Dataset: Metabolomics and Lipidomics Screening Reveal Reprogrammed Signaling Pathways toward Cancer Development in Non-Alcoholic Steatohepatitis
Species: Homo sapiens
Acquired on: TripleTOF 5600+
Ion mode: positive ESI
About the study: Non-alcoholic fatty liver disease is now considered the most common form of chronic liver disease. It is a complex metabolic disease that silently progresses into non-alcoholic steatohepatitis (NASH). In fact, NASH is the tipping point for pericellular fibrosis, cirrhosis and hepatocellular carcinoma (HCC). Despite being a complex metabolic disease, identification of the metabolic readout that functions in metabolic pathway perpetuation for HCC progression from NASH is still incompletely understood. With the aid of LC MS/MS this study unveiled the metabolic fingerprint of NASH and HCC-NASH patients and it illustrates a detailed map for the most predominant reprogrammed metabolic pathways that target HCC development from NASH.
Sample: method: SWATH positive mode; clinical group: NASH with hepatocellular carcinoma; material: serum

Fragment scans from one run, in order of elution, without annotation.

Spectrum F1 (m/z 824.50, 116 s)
135.0011[45]
203.0496[48]
304.9727[53]
359.0272[100]
432.6919[32]
490.6530[33]
548.6131[31]
550.6086[32]
590.8716[40]
606.5696[38]
666.5272[48]
698.4658[49]
722.4842[37]
726.4861[35]
778.4517[57]
780.4474[90]
782.4463[98]
786.4349[48]
802.4171[84]
816.9065[40]
818.8197[43]
822.7513[43]

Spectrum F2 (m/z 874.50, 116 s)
135.0018[37]
304.9742[33]
359.0307[49]
666.5277[36]
680.5013[68]
748.6259[39]
778.4509[45]
780.4370[88]
782.4382[100]
784.4489[51]
796.4097[33]
798.4252[47]
800.4225[36]
802.4243[43]
818.4082[29]
836.5033[34]
851.7948[30]
852.7313[34]
853.5422[29]
854.4327[29]
854.6942[29]
860.6014[40]

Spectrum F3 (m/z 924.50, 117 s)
203.0523[33]
359.0303[41]
778.4572[39]
782.4452[40]
784.4361[50]
786.4390[46]
794.4150[80]
796.4285[63]
798.4161[100]
800.4138[61]
806.4050[33]
900.6076[29]
902.5294[28]
904.5240[42]
906.5528[44]
908.5175[31]
910.5592[39]
912.6604[36]
913.7029[31]
916.6606[28]
922.0481[27]
922.4946[37]

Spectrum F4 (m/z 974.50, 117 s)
359.0308[24]
680.5065[27]
778.4476[36]
780.4495[58]
782.4482[100]
784.4355[90]
786.4442[47]
796.4228[57]
798.4270[71]
800.4237[52]
802.4085[35]
804.4050[30]
954.3276[30]
956.3232[40]
958.3253[41]
958.6053[33]
960.3123[27]
962.3317[32]
962.6140[32]
966.5214[30]
970.3013[54]
972.2901[26]

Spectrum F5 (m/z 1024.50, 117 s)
548.5917[53]
682.4935[41]
776.4684[47]
780.4494[96]
782.4518[100]
784.4336[97]
786.4351[56]
794.4303[54]
796.4246[99]
798.4188[68]
800.4133[75]
802.4113[53]
888.5479[40]
904.5484[39]
1006.7056[43]
1010.5944[40]
1010.7253[47]
1014.2827[44]
1015.5954[39]
1016.2688[58]
1016.6078[38]
1018.2596[41]

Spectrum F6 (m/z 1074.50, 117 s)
359.0290[58]
778.4453[68]
782.4225[100]
784.4545[63]
786.4517[78]
798.4212[56]
800.3936[67]
802.4186[65]
834.4977[67]
888.5570[59]
904.5341[63]
942.6052[65]
958.3238[67]
1050.7161[64]
1055.3363[68]
1064.4279[69]
1064.7295[67]
1066.4413[56]
1066.7146[60]
1070.3062[60]
1072.2551[76]
1072.4630[63]

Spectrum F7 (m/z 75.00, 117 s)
59.0577[52]
60.0429[100]
61.0402[15]
72.0800[5]

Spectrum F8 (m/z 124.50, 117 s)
55.0547[24]
56.0500[15]
57.0579[6]
58.0657[100]
59.0726[36]
60.0450[21]
60.0816[7]
61.0396[7]
65.0398[6]
70.0658[39]
72.0808[37]
80.9475[10]
82.9444[5]
83.0600[7]
84.0449[31]
84.0813[14]
91.0558[6]
104.1065[11]
114.0658[16]
116.0711[7]
118.0862[94]
119.0890[5]

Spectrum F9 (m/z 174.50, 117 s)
58.0639[9]
59.0609[16]
60.0793[12]
70.0637[32]
80.9462[27]
82.9428[10]
84.0444[9]
84.0802[9]
85.0267[15]
100.0747[11]
103.0380[14]
110.0715[8]
118.0855[46]
130.0862[8]
135.0019[43]
156.0802[9]
157.0949[29]
160.0959[10]
162.1120[100]
163.0474[11]
163.1131[11]
171.0783[8]

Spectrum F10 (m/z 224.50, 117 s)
80.9482[17]
82.9448[7]
90.9777[7]
96.9220[7]
129.0695[5]
135.0033[92]
144.1029[13]
145.1046[9]
149.0236[13]
150.9798[4]
157.0983[5]
162.0511[9]
164.9206[8]
177.1285[6]
187.0600[7]
191.0407[6]
203.0543[100]
204.0581[13]
205.0593[8]
205.1609[25]
219.1776[7]
220.1823[7]

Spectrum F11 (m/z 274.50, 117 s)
80.9464[38]
82.9437[13]
96.9192[7]
135.0020[100]
136.0044[7]
138.9043[9]
140.9026[5]
149.0229[72]
150.0245[11]
150.9764[19]
162.0499[27]
164.0304[5]
164.9201[12]
165.0136[5]
191.0386[5]
196.8647[8]
198.8597[5]
203.0513[43]
205.0870[6]
216.9234[5]
258.1087[5]
267.0589[9]

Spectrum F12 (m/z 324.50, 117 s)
80.9478[22]
82.9450[7]
96.9222[4]
135.0031[100]
138.9051[4]
150.9755[9]
162.0502[15]
164.0305[4]
164.9202[8]
191.0404[10]
203.0533[24]

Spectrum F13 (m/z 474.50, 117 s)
135.0018[100]
150.9753[21]
162.0485[14]
198.8623[15]
247.0145[15]
250.9191[19]
254.8222[22]
256.8187[28]
270.9765[17]
304.9734[34]
306.9693[22]
308.8759[16]
310.8724[14]
314.7771[16]
315.0046[24]
341.0186[26]
359.0287[51]
362.9317[25]
364.9270[24]
429.0864[32]
445.1201[31]
446.1187[15]

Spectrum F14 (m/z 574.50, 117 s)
135.0012[100]
150.9751[31]
162.0485[14]
191.0387[21]
203.0502[19]
247.0171[23]
250.9186[10]
254.8242[15]
256.8199[26]
304.9725[48]
306.9711[14]
308.8781[14]
315.0034[34]
320.9448[12]
324.8510[12]
332.0229[10]
359.0303[63]
362.9310[24]
364.9316[19]
416.9848[11]
420.8943[11]
480.8457[12]

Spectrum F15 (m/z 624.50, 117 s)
135.0010[89]
150.9740[38]
203.0514[37]
254.8229[31]
256.8195[37]
270.9742[20]
304.9734[79]
306.9729[32]
308.8775[22]
310.8716[28]
314.9989[60]
355.0672[62]
359.0291[100]
362.9327[30]
364.9257[40]
374.7370[25]
430.6959[30]
432.6934[26]
532.9094[25]
610.1826[85]
611.1827[31]
612.1815[38]

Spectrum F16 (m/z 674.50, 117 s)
135.0031[95]
150.9750[41]
191.0417[31]
203.0544[32]
254.8227[23]
256.8164[27]
304.9762[79]
306.9716[30]
308.8791[23]
310.8752[19]
315.0050[36]
359.0324[100]
362.9337[30]
364.9349[23]
416.9982[26]
426.7914[20]
429.0931[18]
432.6959[18]
534.9075[22]
538.8088[21]
656.7202[30]
672.7177[21]

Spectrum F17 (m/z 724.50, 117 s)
135.0045[84]
203.0537[64]
219.0266[20]
247.0194[25]
250.9215[20]
304.9776[74]
306.9773[33]
308.8823[30]
315.0042[35]
359.0321[100]
362.9381[39]
364.9364[27]
482.8470[21]
496.8189[21]
532.9059[28]
538.8175[24]
542.7227[23]
544.7073[28]
548.6200[32]
594.7566[23]
598.7640[28]
708.7805[36]

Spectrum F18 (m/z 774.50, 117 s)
359.0293[83]
430.6989[52]
432.6937[51]
488.6535[68]
490.6528[64]
546.6113[59]
548.6086[97]
550.6079[74]
604.5713[68]
606.5686[94]
608.5706[78]
622.5452[56]
662.5347[64]
664.5337[100]
666.5245[88]
680.4974[71]
722.4823[75]
724.4841[73]
726.4774[61]
738.4653[58]
740.4647[53]
742.4563[50]

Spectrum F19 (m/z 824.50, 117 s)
134.9999[47]
203.0511[45]
304.9763[53]
359.0297[100]
532.9044[37]
548.6052[41]
588.9514[35]
664.5359[37]
666.5323[41]
668.5248[38]
712.7209[54]
720.4902[37]
778.4473[45]
780.4321[55]
782.4419[79]
784.4357[58]
786.4386[46]
786.6166[36]
800.4264[42]
802.4222[53]
812.4045[40]
816.3748[38]

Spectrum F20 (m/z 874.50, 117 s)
134.9996[26]
203.0526[47]
304.9750[34]
359.0284[56]
604.5818[39]
720.5713[34]
734.5457[32]
778.4426[42]
778.7664[31]
780.4464[84]
782.4392[100]
784.4352[65]
794.4230[39]
796.4138[54]
798.4268[68]
800.4230[42]
816.3853[29]
852.4504[30]
852.7264[33]
854.4711[43]
858.6208[28]
862.5540[34]

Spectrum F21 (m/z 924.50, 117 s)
203.0501[56]
359.0294[72]
780.4440[54]
782.4337[68]
784.4434[83]
786.4381[80]
794.4178[55]
796.4122[76]
798.4124[97]
800.3980[100]
806.3904[52]
812.4094[44]
818.6275[42]
832.6129[56]
838.5183[50]
902.6188[46]
906.5330[83]
908.2687[50]
910.4960[48]
910.6901[49]
912.7198[59]
922.4973[50]

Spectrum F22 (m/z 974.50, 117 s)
359.0338[38]
664.5421[29]
778.4523[40]
780.4380[100]
782.4510[95]
784.4444[65]
786.4307[46]
796.4333[56]
798.4197[69]
800.4364[52]
838.4880[37]
861.5961[38]
886.5818[40]
954.3324[34]
956.3307[52]
956.6332[35]
958.3362[35]
958.5927[43]
960.3480[33]
966.6393[28]
970.3045[32]
972.2913[30]

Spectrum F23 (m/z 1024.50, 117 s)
682.5001[32]
684.4980[34]
778.4490[57]
780.4570[90]
782.4590[100]
784.4432[77]
786.4492[51]
796.4208[72]
798.4178[68]
800.4178[65]
852.4790[39]
890.5585[49]
908.5551[31]
1000.6541[42]
1002.4021[32]
1008.4920[35]
1012.3075[37]
1012.6536[44]
1014.3362[45]
1016.2777[40]
1016.3448[35]
1020.2742[47]

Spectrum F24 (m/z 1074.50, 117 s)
780.4475[100]
782.4410[97]
786.4402[63]
796.4339[52]
798.4295[65]
802.4249[43]
814.3904[44]
834.4989[50]
880.7101[47]
944.5828[49]
972.3069[52]
987.5004[60]
1051.6235[62]
1054.6711[45]
1058.7247[49]
1061.4468[54]
1062.4408[52]
1062.7079[46]
1064.4225[66]
1070.2714[62]
1072.2375[50]
1072.5181[56]

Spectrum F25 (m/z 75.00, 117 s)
55.0551[5]
58.0655[5]
59.0599[55]
60.0448[100]
61.0418[18]

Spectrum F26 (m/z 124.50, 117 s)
55.0535[24]
56.0485[15]
57.0567[8]
58.0642[100]
59.0709[32]
60.0434[31]
60.0794[9]
61.0387[5]
70.0640[37]
71.0620[7]
72.0796[42]
80.9470[11]
83.0586[9]
84.0427[30]
84.0798[17]
86.0700[5]
91.0528[5]
104.1052[15]
114.0652[18]
116.0697[7]
118.0850[100]
119.0889[12]

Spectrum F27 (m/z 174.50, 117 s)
57.0331[6]
58.0657[9]
59.0643[18]
60.0816[13]
70.0655[34]
80.9485[28]
84.0812[14]
85.0286[19]
100.0769[14]
103.0398[18]
110.0723[9]
118.0870[55]
127.0504[6]
130.0489[7]
130.0866[12]
135.0036[45]
143.1189[9]
149.0259[9]
157.0979[30]
160.0967[7]
162.1137[100]
163.1163[13]

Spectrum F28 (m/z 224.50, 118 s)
80.9462[13]
82.9440[6]
90.9754[7]
96.9200[7]
135.0023[100]
144.1031[14]
145.1043[5]
149.0236[11]
150.9775[6]
159.0636[5]
162.0501[7]
164.9210[6]
187.0575[9]
191.0391[9]
203.0526[93]
203.1497[7]
204.0540[15]
205.0572[5]
205.1606[24]
206.1602[7]
219.1745[10]
220.1830[10]

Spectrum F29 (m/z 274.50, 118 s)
80.9478[56]
82.9446[18]
90.9753[6]
96.9214[11]
104.1072[5]
104.9917[5]
121.0295[6]
135.0023[100]
138.9051[5]
149.0229[93]
150.0246[15]
150.9769[16]
162.0499[29]
164.9207[10]
191.0401[6]
202.9848[5]
203.0525[31]
205.0840[7]
214.0060[6]
221.0183[6]
258.1102[8]
267.0561[6]

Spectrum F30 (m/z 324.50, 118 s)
80.9477[12]
135.0025[100]
150.9767[10]
162.0500[11]
164.9208[6]
191.0402[8]
203.0529[27]

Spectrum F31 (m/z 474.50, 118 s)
135.0042[100]
150.9779[18]
162.0528[14]
191.0417[15]
196.8663[13]
198.8634[11]
247.0172[15]
250.9210[15]
254.8243[19]
256.8221[27]
270.9799[13]
304.9766[29]
306.9706[16]
308.8789[12]
315.0054[16]
341.0193[22]
359.0325[44]
362.9355[18]
364.9317[19]
429.0925[15]
445.1198[24]
446.1209[12]

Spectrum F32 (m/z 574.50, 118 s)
135.0030[97]
150.9769[36]
162.0516[22]
203.0530[18]
247.0190[21]
254.8238[15]
256.8230[25]
258.8192[15]
270.9802[15]
304.9780[60]
306.9738[26]
308.8777[17]
315.0027[45]
332.0221[17]
359.0311[100]
362.9328[26]
364.9274[17]
372.7383[16]
386.0778[21]
416.9906[17]
478.8507[16]
480.8485[15]

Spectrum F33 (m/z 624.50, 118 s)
135.0034[100]
150.9775[31]
191.0392[16]
203.0540[44]
247.0186[16]
250.9184[16]
254.8270[21]
256.8200[30]
304.9750[45]
306.9789[19]
308.8824[15]
315.0034[36]
320.9497[20]
355.0737[31]
359.0301[83]
362.9368[23]
364.9336[15]
430.6994[16]
488.6583[18]
610.1826[56]
611.1845[28]
612.1923[28]

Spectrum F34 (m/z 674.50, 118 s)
135.0030[96]
150.9780[27]
191.0412[26]
203.0542[38]
247.0191[26]
256.8230[35]
304.9751[88]
306.9724[38]
308.8817[26]
310.8818[22]
315.0064[49]
320.9539[21]
359.0307[100]
362.9356[30]
488.6586[27]
534.9102[24]
540.8013[25]
550.8659[22]
652.7385[22]
652.8223[25]
654.7375[22]
658.7244[25]

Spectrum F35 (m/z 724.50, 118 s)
135.0013[60]
150.9758[18]
191.0372[15]
203.0517[42]
219.0271[21]
304.9746[49]
306.9709[22]
308.8753[15]
310.8788[15]
315.0026[21]
359.0290[100]
362.9337[28]
364.9325[18]
430.6974[13]
480.8457[20]
482.8440[14]
598.7711[14]
623.8248[15]
706.7838[13]
708.7896[21]
712.6849[17]
714.6849[18]

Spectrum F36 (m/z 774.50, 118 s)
135.0029[62]
256.8201[44]
304.9757[61]
359.0298[95]
372.7374[48]
430.6943[73]
432.6916[68]
490.6514[58]
546.6135[65]
548.6089[100]
550.6058[52]
564.5771[49]
604.5714[54]
606.5688[97]
608.5641[64]
622.5475[46]
662.5352[40]
664.5223[55]
666.5207[62]
682.5013[45]
724.4827[69]
738.4540[45]

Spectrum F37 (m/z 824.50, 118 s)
135.0038[59]
203.0524[75]
304.9734[41]
359.0253[100]
490.6502[38]
548.6043[40]
608.5675[43]
664.5296[54]
698.4735[45]
724.4902[38]
754.4323[38]
776.5548[39]
780.4470[47]
782.4338[57]
784.4404[45]
788.4408[42]
800.4322[51]
802.4173[44]
812.3863[36]
814.4145[52]
816.3897[37]
820.7786[61]

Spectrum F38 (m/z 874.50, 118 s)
203.0552[32]
359.0330[51]
416.9926[33]
778.4498[71]
780.4457[83]
782.4432[100]
784.4421[43]
796.4263[51]
798.4146[65]
800.4125[51]
810.3984[27]
850.4782[30]
850.7902[29]
851.5886[42]
851.7982[36]
852.4783[52]
854.4770[37]
854.5916[30]
854.7420[30]
859.5502[28]
865.6998[29]
868.4525[28]

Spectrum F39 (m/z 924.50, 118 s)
203.0533[43]
359.0302[52]
564.5916[34]
766.7566[34]
780.4504[53]
782.4637[33]
784.4482[47]
786.4460[37]
792.4227[39]
796.4413[68]
798.4287[100]
800.4122[64]
802.4291[56]
804.4054[52]
810.4007[35]
812.3964[44]
822.8014[35]
834.5034[73]
904.5516[84]
906.5427[56]
907.5271[39]
908.5235[59]

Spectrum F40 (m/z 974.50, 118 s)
359.0354[34]
778.4587[56]
780.4459[100]
782.4352[66]
784.4346[77]
786.4430[54]
788.4485[31]
794.4273[36]
796.4237[48]
798.4202[63]
800.4113[60]
812.3955[35]
836.4949[32]
852.4506[32]
954.3212[39]
955.6355[30]
958.3060[33]
960.3096[41]
962.6521[50]
966.6255[34]
970.2979[37]
972.3020[54]

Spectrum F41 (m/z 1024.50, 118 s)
359.0352[24]
778.4562[37]
780.4377[81]
782.4429[100]
784.4417[60]
786.4382[46]
796.4187[35]
798.4138[57]
800.4182[59]
802.4101[29]
830.6331[30]
834.5031[30]
892.5674[25]
894.5492[26]
1008.7233[25]
1012.2885[26]
1012.6382[37]
1014.2776[25]
1014.6182[47]
1016.2862[45]
1018.2831[30]
1020.2885[26]

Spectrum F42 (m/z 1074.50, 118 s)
666.5480[63]
786.4335[85]
788.4489[62]
796.4200[88]
802.4287[83]
907.5166[64]
956.3270[58]
960.3283[79]
972.2875[79]
1050.7357[100]
1053.7661[58]
1056.7157[95]
1058.5488[74]
1060.8478[66]
1062.4073[74]
1062.5436[58]
1063.2687[64]
1068.3818[83]
1068.6691[61]
1070.2991[85]
1072.2986[64]
1072.7206[83]

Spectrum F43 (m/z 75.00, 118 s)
55.0553[5]
56.0507[5]
57.0574[7]
58.0641[5]
59.0598[62]
60.0447[100]
61.0411[21]

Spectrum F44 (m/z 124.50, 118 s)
55.0536[23]
56.0486[13]
57.0560[6]
58.0640[86]
59.0711[30]
60.0440[22]
60.0791[9]
61.0392[6]
65.0372[5]
70.0638[36]
71.0640[5]
72.0803[37]
73.0644[6]
80.9472[10]
83.0592[5]
84.0436[28]
84.0799[14]
104.1059[12]
114.0655[17]
116.0701[6]
118.0861[100]
119.0872[10]

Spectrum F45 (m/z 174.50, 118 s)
58.0655[9]
59.0616[18]
60.0815[12]
70.0658[36]
80.9482[32]
82.9452[10]
84.0816[11]
85.0289[23]
100.0768[12]
103.0397[17]
110.0723[11]
116.0701[9]
118.0872[45]
130.0877[11]
135.0039[44]
143.1188[10]
149.0233[8]
157.0981[31]
158.0999[8]
160.0977[9]
162.1136[100]
163.1157[14]

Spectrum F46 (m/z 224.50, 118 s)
70.0647[4]
80.9461[12]
82.9449[5]
90.9763[7]
96.9209[4]
127.1217[5]
129.0692[5]
135.0019[100]
136.0054[4]
144.1003[11]
149.0222[10]
157.0973[5]
162.0501[7]
164.9214[5]
187.0575[5]
191.0402[10]
203.0509[95]
204.0557[9]
205.1587[20]
215.0185[4]
219.1730[7]
220.1802[8]

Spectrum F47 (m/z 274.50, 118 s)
80.9479[36]
82.9450[11]
96.9224[7]
135.0033[100]
138.9064[6]
149.0243[79]
150.0281[11]
150.9778[15]
162.0515[28]
164.0330[5]
164.9224[10]
203.0538[30]
205.0863[4]
225.0345[5]
258.1129[6]
267.0658[5]

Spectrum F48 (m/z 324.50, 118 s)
80.9469[12]
82.9436[4]
96.9205[4]
135.0015[100]
150.9752[11]
162.0499[15]
164.9198[8]
191.0383[11]
203.0517[27]
301.1385[4]

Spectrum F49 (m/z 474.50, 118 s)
135.0022[100]
150.9762[22]
162.0490[19]
191.0393[15]
196.8647[15]
198.8612[11]
247.0125[16]
250.9191[13]
252.9178[17]
254.8241[15]
256.8201[23]
304.9755[31]
306.9709[14]
314.7822[11]
315.0054[16]
341.0168[26]
342.0190[11]
359.0306[44]
362.9290[22]
364.9303[17]
429.0862[19]
445.1186[26]

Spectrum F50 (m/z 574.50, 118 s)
135.0023[100]
150.9765[30]
162.0500[24]
191.0392[19]
247.0159[14]
250.9227[12]
256.8206[11]
258.8195[8]
304.9756[38]
306.9685[23]
315.0016[28]
320.9465[14]
324.8557[10]
332.0229[8]
359.0307[74]
362.9374[19]
364.9252[15]
416.9865[12]
474.9424[9]
478.8604[10]
480.8467[14]
482.8383[13]

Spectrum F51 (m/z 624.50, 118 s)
135.0043[98]
150.9787[36]
203.0549[18]
256.8239[23]
304.9786[61]
306.9712[23]
310.8796[22]
315.0076[41]
355.0712[39]
359.0316[100]
362.9329[19]
375.0053[21]
386.0814[18]
418.9953[20]
430.7014[22]
486.7502[19]
532.9109[26]
534.9092[19]
606.5767[23]
610.1824[62]
611.1918[30]
612.1855[32]

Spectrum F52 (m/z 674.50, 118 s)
135.0036[92]
150.9781[35]
203.0543[24]
256.8238[19]
304.9781[81]
306.9774[34]
308.8810[36]
310.8766[23]
315.0065[35]
320.9501[20]
359.0323[100]
362.9367[21]
364.9381[26]
480.8528[26]
490.6529[27]
534.9037[22]
538.8117[20]
552.7814[18]
554.7916[19]
650.8314[24]
654.7431[20]
656.7291[22]

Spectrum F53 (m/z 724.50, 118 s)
135.0017[67]
150.9764[29]
203.0534[27]
247.0139[20]
304.9759[62]
306.9700[25]
359.0299[100]
362.9317[30]
364.9286[24]
416.9958[24]
480.8456[22]
592.8640[19]
598.7572[24]
614.7411[24]
700.9593[24]
704.8839[37]
706.7971[31]
706.8779[31]
708.7872[28]
712.6824[28]
714.6854[35]
718.8161[21]

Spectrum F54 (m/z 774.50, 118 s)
135.0034[49]
203.0520[40]
304.9768[74]
359.0305[100]
430.6972[67]
432.6932[66]
488.6569[95]
490.6544[72]
492.6501[60]
546.6158[74]
548.6103[84]
550.6084[64]
564.5872[42]
606.5688[73]
608.5667[71]
624.5377[47]
662.5407[43]
664.5328[72]
666.5288[85]
668.5216[61]
682.4954[39]
722.4876[44]

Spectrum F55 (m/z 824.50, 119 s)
135.0043[43]
203.0518[51]
304.9765[71]
359.0296[100]
662.5237[40]
664.5369[38]
666.5367[43]
696.4756[35]
708.7715[35]
714.6897[37]
720.4880[36]
761.5914[36]
778.4443[35]
780.4576[35]
782.4461[82]
784.4480[74]
802.4116[84]
812.4097[54]
816.3896[44]
816.8856[38]
818.3926[42]
822.7759[67]

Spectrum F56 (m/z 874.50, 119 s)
135.0020[44]
203.0520[46]
359.0331[90]
666.5402[44]
778.4543[43]
780.4525[75]
782.4456[100]
784.4296[50]
796.4219[59]
798.4221[69]
800.4126[70]
802.4211[55]
830.6130[47]
850.4923[45]
852.4615[38]
852.8003[35]
854.4761[61]
859.5515[37]
859.8271[41]
861.5447[35]
866.4301[32]
869.7063[33]

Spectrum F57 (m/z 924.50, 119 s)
135.0030[41]
203.0529[48]
359.0357[82]
782.4386[40]
784.4381[52]
786.4446[55]
796.4227[100]
798.4120[81]
800.4189[68]
802.4099[47]
808.4763[50]
814.3971[39]
816.3940[42]
824.6766[36]
828.6351[46]
832.5203[40]
836.5040[49]
902.5410[40]
904.5392[44]
906.5389[81]
909.7039[42]
919.5847[41]

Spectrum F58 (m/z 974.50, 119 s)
359.0238[27]
548.6048[22]
662.5403[27]
666.5228[22]
778.4572[33]
780.4507[50]
782.4396[100]
784.4327[52]
786.4443[31]
788.5736[21]
794.4218[39]
796.4146[38]
798.4103[46]
800.4069[51]
802.4263[21]
812.3961[21]
954.3438[23]
956.3141[41]
956.5837[22]
958.3130[34]
960.3145[35]
962.5636[25]

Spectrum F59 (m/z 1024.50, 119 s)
203.0536[30]
778.4373[44]
780.4366[100]
782.4362[86]
784.4398[76]
786.4345[39]
794.4534[35]
796.4122[59]
798.4011[78]
800.4008[30]
802.3944[45]
814.4016[42]
906.5071[31]
914.7872[29]
1002.5599[30]
1008.3881[28]
1010.3430[31]
1010.6368[29]
1014.2769[47]
1016.2792[61]
1018.6946[28]
1020.3418[32]

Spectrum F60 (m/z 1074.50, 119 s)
219.0278[47]
778.4632[48]
780.4656[61]
800.4172[57]
834.5007[59]
890.5400[60]
894.4451[56]
906.5026[67]
942.5936[47]
948.5873[63]
956.3467[58]
958.3297[49]
1042.4742[60]
1051.2927[50]
1051.6842[59]
1053.6229[52]
1054.6849[61]
1059.3549[59]
1060.7560[49]
1065.3970[50]
1068.4050[100]
1071.3409[60]

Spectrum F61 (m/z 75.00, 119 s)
55.0556[7]
56.0500[6]
59.0589[59]
60.0445[100]
61.0407[22]
62.0477[4]
70.0650[5]
72.0814[6]

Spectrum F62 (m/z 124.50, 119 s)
55.0549[28]
56.0499[15]
57.0580[9]
58.0657[75]
59.0723[28]
60.0452[26]
60.0806[7]
61.0403[8]
70.0660[41]
71.0661[8]
72.0814[52]
73.0656[7]
80.9485[13]
83.0596[7]
84.0447[33]
84.0813[14]
86.0648[6]
104.1069[14]
114.0661[19]
116.0694[6]
118.0860[100]
119.0887[9]

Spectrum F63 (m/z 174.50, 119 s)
57.0335[9]
59.0605[17]
60.0816[16]
70.0654[41]
80.9481[30]
82.9453[11]
84.0445[12]
84.0818[9]
85.0283[23]
100.0756[14]
103.0397[26]
110.0728[14]
118.0863[45]
135.0032[57]
143.1179[8]
149.0221[8]
157.0974[32]
160.0991[12]
162.0522[9]
162.1129[100]
163.1154[13]
171.0777[12]
